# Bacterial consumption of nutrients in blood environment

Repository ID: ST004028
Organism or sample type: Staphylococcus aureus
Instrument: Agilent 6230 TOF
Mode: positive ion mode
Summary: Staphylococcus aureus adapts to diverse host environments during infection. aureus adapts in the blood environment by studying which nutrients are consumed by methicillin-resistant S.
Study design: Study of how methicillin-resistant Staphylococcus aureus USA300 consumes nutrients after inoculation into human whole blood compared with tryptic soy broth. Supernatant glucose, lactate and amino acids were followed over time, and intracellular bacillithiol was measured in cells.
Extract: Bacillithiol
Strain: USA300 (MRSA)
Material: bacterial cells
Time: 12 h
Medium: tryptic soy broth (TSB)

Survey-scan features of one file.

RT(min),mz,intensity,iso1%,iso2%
11.08,198.116,9.7e4,-,-
11.10,190.049,7.9e4,-,-
11.13,339.146,8.3e4,-,-
11.15,131.118,1.3e5,-,-
11.15,173.033,5.8e4,9,-
11.17,310.157,5.5e4,-,-
11.20,473.348,5.7e4,50,-
11.22,325.130,1.8e5,14,-
11.27,230.191,1.3e5,14,-
11.28,397.188,2.2e5,19,-
11.32,318.174,1.2e5,-,-
11.45,319.137,1.0e5,-,-
11.47,424.199,4.8e5,19,-
11.47,261.095,2.4e5,-,-
11.50,142.135,1.2e5,-,-
11.50,324.104,5.5e4,-,-
11.52,283.077,1.1e5,-,-
11.52,495.235,8.8e4,23,7
11.55,90.976,1.2e5,-,-
11.57,735.407,1.8e5,40,11
11.57,713.425,1.1e5,42,11
11.57,198.162,6.4e4,-,-
11.63,156.079,1.2e6,8,-
11.63,178.062,2.5e5,-,-
11.63,110.066,5.4e4,-,-
11.63,394.185,5.2e4,-,-
11.70,175.123,1.7e6,8,-
11.70,149.130,1.9e5,-,-
11.70,260.167,1.1e5,-,-
11.70,555.370,7.1e4,31,8
11.70,413.225,6.5e4,23,-
11.72,200.180,2.7e5,13,-
11.72,292.205,5.7e4,-,-
11.75,133.098,1.2e6,-,-
11.75,116.071,1.3e5,-,-
11.75,371.204,7.3e4,-,-
11.75,70.065,5.9e4,-,-
11.77,188.179,1.1e5,12,-
11.78,229.160,2.4e5,15,3
11.80,169.095,9.2e4,-,-
11.82,147.115,6.4e6,8,-
11.82,296.123,8.1e5,13,6
11.82,130.087,2.9e5,-,-
11.82,385.219,2.8e5,19,8
11.82,448.187,1.5e5,18,-
11.83,258.117,3.4e6,9,2
11.85,174.127,4.1e5,10,-
11.85,515.219,9.3e4,-,-
11.85,296.073,6.6e4,13,11
11.87,280.099,4.1e6,10,2
11.87,537.201,9.5e5,18,4
11.87,540.179,1.1e5,21,9
11.87,518.197,9.0e4,22,-
11.87,348.086,8.0e4,11,-
11.92,111.022,1.5e5,-,-
11.92,90.507,1.1e5,-,-
11.92,131.535,9.3e4,-,-
11.92,112.018,6.3e4,-,-
11.93,196.185,2.8e5,-,-
11.93,111.057,1.8e5,-,-
11.93,119.567,1.5e5,-,-
11.93,90.547,1.1e5,-,-
11.93,99.053,1.0e5,-,-
11.93,102.553,7.7e4,-,-
11.93,185.070,6.3e4,21,20
11.93,131.571,5.5e4,-,-
11.98,188.144,1.9e6,10,-
11.98,599.395,1.9e5,35,8
11.98,201.048,1.6e5,11,-
11.98,300.206,9.0e4,34,-
11.98,143.003,8.0e4,6,-
12.00,240.213,1.9e5,19,-
12.03,128.069,6.4e4,-,-
12.05,226.196,1.2e5,15,-
12.08,107.044,4.4e5,-,-
12.08,78.023,3.8e5,2,-
12.08,148.073,3.5e5,-,-
12.08,156.580,3.2e5,19,-
12.08,136.066,2.8e5,-,-
12.08,98.536,2.3e5,-,-
12.08,259.092,2.3e5,14,-
12.08,119.050,2.2e5,-,-
12.08,165.091,1.3e5,21,-
12.08,242.076,1.2e5,-,-
12.08,110.541,6.5e4,-,-
12.08,63.005,6.1e4,-,-
12.08,107.545,5.9e4,-,-
12.08,90.029,5.8e4,-,-
12.08,148.576,5.7e4,-,-
12.10,127.558,3.6e5,-,-
12.10,94.573,2.4e5,-,-
12.10,139.564,2.0e5,-,-
12.10,189.140,1.9e5,-,-
12.10,115.086,1.1e5,-,-
12.10,210.125,8.3e4,-,-
12.10,131.056,5.9e4,-,-
12.10,110.020,5.4e4,-,-
12.12,123.595,6.3e4,-,-
12.12,69.515,6.3e4,-,-
12.18,599.395,2.7e5,35,8
